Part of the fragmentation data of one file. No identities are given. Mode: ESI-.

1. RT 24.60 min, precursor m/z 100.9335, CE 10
(99.9258, 182)
(100.9334, 999)

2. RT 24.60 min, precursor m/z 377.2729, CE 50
(78.9579, 217)
(79.9561, 130)
(96.9586, 54)
(104.9526, 92)
(107.0490, 21)
(109.0284, 149)
(128.8802, 158)
(134.8934, 30)
(146.0361, 84)
(159.0439, 97)
(161.0594, 39)
(172.0518, 100)
(185.0598, 188)
(186.0674, 66)
(213.0546, 87)
(253.1223, 38)
(298.1442, 999)

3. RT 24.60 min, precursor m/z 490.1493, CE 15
(92.9277, 5)
(146.9654, 5)
(160.8417, 8)
(218.8741, 6)
(228.9027, 6)
(286.8618, 54)
(295.8187, 12)
(296.8906, 16)
(354.8274, 5)
(354.8490, 8)
(422.2308, 7)
(490.1479, 999)

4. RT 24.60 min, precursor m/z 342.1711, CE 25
(342.1708, 999)

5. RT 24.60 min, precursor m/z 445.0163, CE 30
(104.9529, 68)
(112.9843, 26)
(131.0353, 999)
(132.0383, 43)
(268.9823, 155)

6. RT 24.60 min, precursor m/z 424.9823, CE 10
(356.8239, 11)
(424.9817, 999)

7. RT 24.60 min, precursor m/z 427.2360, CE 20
(100.9331, 8)
(112.9851, 12)
(129.0239, 47)
(144.9230, 8)
(174.9521, 10)
(222.9609, 11)
(223.8880, 7)
(274.8854, 12)
(291.8756, 39)
(427.2344, 999)

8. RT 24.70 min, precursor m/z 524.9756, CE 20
(504.9687, 14)
(524.9745, 999)

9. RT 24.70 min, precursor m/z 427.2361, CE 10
(144.9232, 10)
(290.8558, 11)
(290.9486, 16)
(291.8754, 15)
(358.7701, 7)
(359.8623, 30)
(427.2345, 999)

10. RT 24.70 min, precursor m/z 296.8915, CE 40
(61.9881, 28)
(92.9279, 999)
(96.9597, 22)
(102.9567, 335)
(112.9851, 35)
(229.0386, 38)
(238.8357, 112)

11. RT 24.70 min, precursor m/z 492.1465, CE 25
(492.1454, 999)

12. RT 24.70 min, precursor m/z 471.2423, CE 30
(96.9590, 32)
(134.8933, 7)
(268.9822, 16)
(403.1735, 6)
(471.2418, 999)

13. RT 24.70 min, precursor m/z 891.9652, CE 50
(78.9565, 212)
(96.9577, 221)
(152.9933, 75)
(185.9171, 133)
(203.9275, 43)
(206.9072, 26)
(241.0104, 102)
(255.2310, 32)
(279.2301, 21)
(283.2620, 167)
(284.2654, 39)
(297.9306, 165)
(315.9415, 999)
(317.9373, 82)
(318.9218, 49)
(395.9289, 32)
(415.9355, 219)
(429.9512, 76)
(445.9459, 30)
(465.9512, 41)
(515.9293, 36)
(529.9450, 21)

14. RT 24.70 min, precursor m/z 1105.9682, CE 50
(78.9558, 66)
(92.9928, 206)
(142.9896, 414)
(145.9345, 33)
(149.9940, 81)
(169.9214, 97)
(170.9842, 65)
(185.9162, 53)
(204.9864, 40)
(242.9835, 119)
(246.9670, 39)
(249.9878, 54)
(257.9488, 39)
(261.9290, 40)
(281.9354, 999)
(298.9382, 90)
(299.9461, 50)
(301.9418, 141)
(315.9410, 106)
(319.9321, 60)
(349.9463, 37)
(361.9230, 71)
(381.9293, 262)
(398.9315, 37)
(411.9397, 129)
(413.9566, 167)
(431.9458, 257)
(481.9241, 78)
(503.9481, 34)
(509.9604, 35)
(511.9343, 80)
(523.9533, 91)
(531.9406, 42)
(543.9594, 61)
(603.9426, 49)
(623.9482, 87)

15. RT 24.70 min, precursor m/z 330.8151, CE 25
(75.0084, 32)
(85.0292, 25)
(92.9197, 26)
(104.9289, 157)
(125.9000, 66)
(127.8973, 62)
(132.9351, 52)
(136.8626, 46)
(136.8946, 63)
(136.9097, 147)
(138.8598, 31)
(138.9068, 122)
(139.9081, 54)
(141.9060, 704)
(143.9034, 625)
(144.8761, 35)
(146.8740, 48)
(148.9189, 214)
(152.8555, 24)
(180.8995, 35)
(182.8967, 34)
(194.9241, 38)
(213.7959, 111)
(215.7937, 706)
(227.7935, 29)
(228.9203, 275)
(230.7662, 39)
(230.9177, 305)
(232.7641, 69)
(241.8028, 149)
(243.7998, 999)
(245.7625, 256)
(258.8227, 92)
(263.1785, 122)
(271.2280, 27)
(330.8142, 27)

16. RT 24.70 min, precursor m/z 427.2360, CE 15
(112.9852, 8)
(129.0238, 21)
(144.9231, 10)
(146.9656, 6)
(222.8681, 6)
(222.9609, 8)
(274.8853, 11)
(290.8559, 6)
(290.9486, 10)
(291.8755, 36)
(358.7694, 8)
(359.8631, 12)
(427.2345, 999)

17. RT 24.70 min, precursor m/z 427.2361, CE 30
(61.9881, 15)
(94.9247, 11)
(99.9256, 23)
(100.9335, 111)
(112.9854, 34)
(116.9282, 17)
(129.0239, 76)
(146.9659, 7)
(154.9736, 6)
(158.9574, 65)
(159.9289, 25)
(160.9365, 14)
(171.1025, 9)
(173.9446, 83)
(174.9524, 210)
(177.9395, 78)
(201.9757, 17)
(206.8980, 40)
(215.9914, 6)
(223.8883, 70)
(291.8757, 22)
(300.8104, 23)
(409.2237, 64)
(412.2109, 69)
(427.2344, 999)

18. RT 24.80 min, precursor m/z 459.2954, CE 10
(119.9468, 6)
(255.9220, 8)
(323.9095, 20)
(390.8030, 10)
(459.2937, 999)

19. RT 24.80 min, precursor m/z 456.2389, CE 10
(320.8711, 18)
(388.8591, 9)
(412.2472, 38)
(430.2578, 54)
(456.2372, 999)

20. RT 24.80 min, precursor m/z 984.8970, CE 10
(312.9718, 149)
(354.9600, 604)
(396.9482, 142)
(648.9341, 999)
(649.9375, 77)
(690.9223, 129)
(984.8967, 133)

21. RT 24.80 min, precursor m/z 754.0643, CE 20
(268.9816, 999)
(269.9851, 31)
(312.9715, 446)
(550.2447, 36)

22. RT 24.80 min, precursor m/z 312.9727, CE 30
(91.0212, 22)
(118.9918, 999)
(268.9826, 257)

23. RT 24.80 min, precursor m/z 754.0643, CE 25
(268.9816, 999)
(269.9850, 31)
(312.9715, 138)
(550.2446, 39)

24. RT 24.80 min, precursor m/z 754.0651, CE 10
(268.9822, 245)
(312.9721, 999)
(313.9755, 39)
(626.9525, 72)

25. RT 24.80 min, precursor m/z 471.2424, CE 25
(96.9587, 7)
(134.8934, 5)
(268.9823, 21)
(403.1731, 8)
(471.2418, 999)

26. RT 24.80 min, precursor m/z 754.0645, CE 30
(118.9908, 31)
(268.9816, 999)
(269.9850, 33)
(312.9716, 43)
(550.2448, 49)

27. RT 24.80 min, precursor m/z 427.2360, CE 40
(61.9882, 242)
(84.9384, 46)
(94.9247, 78)
(99.9257, 604)
(100.9335, 906)
(112.9853, 95)
(115.9205, 26)
(116.9283, 171)
(129.0239, 153)
(146.9657, 27)
(157.9495, 69)
(158.9574, 841)
(159.9288, 546)
(160.9366, 462)
(161.9079, 53)
(162.9159, 105)
(173.9445, 637)
(174.9523, 884)
(175.9602, 134)
(176.9316, 179)
(177.9032, 23)
(177.9394, 999)
(179.9187, 74)
(188.9679, 38)
(196.8692, 30)
(201.9759, 283)
(206.8979, 184)
(215.9915, 104)
(223.8882, 272)
(230.0072, 69)
(244.0229, 34)
(258.0387, 54)
(300.8105, 93)
(409.2237, 241)
(412.2109, 385)
(427.2345, 637)

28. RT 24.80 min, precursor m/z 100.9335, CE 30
(83.9307, 297)
(100.9334, 999)

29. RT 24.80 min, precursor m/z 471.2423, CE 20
(134.8934, 7)
(268.9823, 37)
(403.1733, 6)
(428.2052, 11)
(471.2417, 999)

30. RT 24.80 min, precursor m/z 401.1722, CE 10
(112.9849, 29)
(248.9601, 31)
(264.8563, 48)
(332.8437, 100)
(401.1726, 999)

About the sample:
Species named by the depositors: Homo sapiens
Dataset: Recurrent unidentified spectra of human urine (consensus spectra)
